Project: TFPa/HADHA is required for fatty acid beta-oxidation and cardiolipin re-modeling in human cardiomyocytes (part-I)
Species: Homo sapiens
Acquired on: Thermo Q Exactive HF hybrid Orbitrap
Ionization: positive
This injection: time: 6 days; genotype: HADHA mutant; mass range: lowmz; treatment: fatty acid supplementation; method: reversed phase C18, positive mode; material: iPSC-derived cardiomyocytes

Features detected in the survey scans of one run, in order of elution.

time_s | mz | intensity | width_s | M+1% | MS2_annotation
22 | 149.0233 | 2.9e6 | 20 | - | C8H5O3+
22 | 163.1327 | 2.8e6 | 6 | - |
22 | 291.0698 | 2.1e6 | 1 | - |
23 | 157.1699 | 2.7e6 | 2 | 8 |
24 | 162.1124 | 2.1e7 | 2 | 8 | C7H16NO3+
24 | 204.1230 | 9.1e6 | 2 | 11 | C9H18NO4+
24 | 218.1385 | 2.9e6 | 2 | 13 |
24 | 137.0458 | 2.2e6 | 2 | - |
24 | 192.1594 | 2.5e7 | 2 | 9 | Triisopropanolamine, C9H21NO3 [M+H]+
24 | 246.1699 | 5.0e6 | 2 | 13 |
24 | 239.1753 | 4.3e6 | 2 | 17 |
24 | 132.1018 | 3.3e6 | 2 | 7 | C6H14NO2+
25 | 170.0811 | 2.7e7 | 2 | 8 | C8H11NO3 [M+H]+
25 | 123.0553 | 7.8e6 | 2 | 6 |
25 | 152.0706 | 2.1e6 | 2 | 9 | C8H10NO2+
27 | 163.1328 | 3.0e6 | 4 | - |
28 | 149.0233 | 2.8e6 | 3 | - | C8H5O3+
28 | 212.1647 | 2.2e6 | 2 | 11 | C12H22NO2+
29 | 244.1906 | 1.4e7 | 2 | 14 | C13H26NO3+
29 | 226.1800 | 1.2e7 | 2 | 14 |
29 | 207.1590 | 1.0e7 | 2 | 10 | C10H23O4+
29 | 289.2484 | 5.6e6 | 2 | 15 | C15H33N2O3+
29 | 266.1725 | 3.6e6 | 2 | 12 |
29 | 163.1327 | 3.1e6 | 21 | - |
29 | 224.1855 | 2.4e6 | 2 | 9 |
33 | 324.2167 | 2.6e6 | 12 | 19 | C18H30NO4+
33 | 187.1262 | 1.2e7 | 2 | 10 |
36 | 149.0233 | 2.8e6 | 10 | - | C8H5O3+
37 | 291.1937 | 4.7e6 | 2 | 18 |
37 | 361.2356 | 2.1e6 | 2 | - |
38 | 393.2856 | 1.8e9 | 2 | 25 |
38 | 376.2588 | 4.6e8 | 2 | 23 | C21H34N3O3+
38 | 463.3636 | 1.6e8 | 3 | 28 |
38 | 421.3166 | 1.3e8 | 2 | 27 |
38 | 768.5374 | 7.7e7 | 2 | 51 |
38 | 477.3793 | 6.0e7 | 2 | 28 |
38 | 751.5108 | 2.4e7 | 2 | 48 |
38 | 449.3479 | 7.8e6 | 2 | 28 |
38 | 491.3947 | 5.2e6 | 2 | 34 |
38 | 398.2405 | 3.6e6 | 2 | 19 |
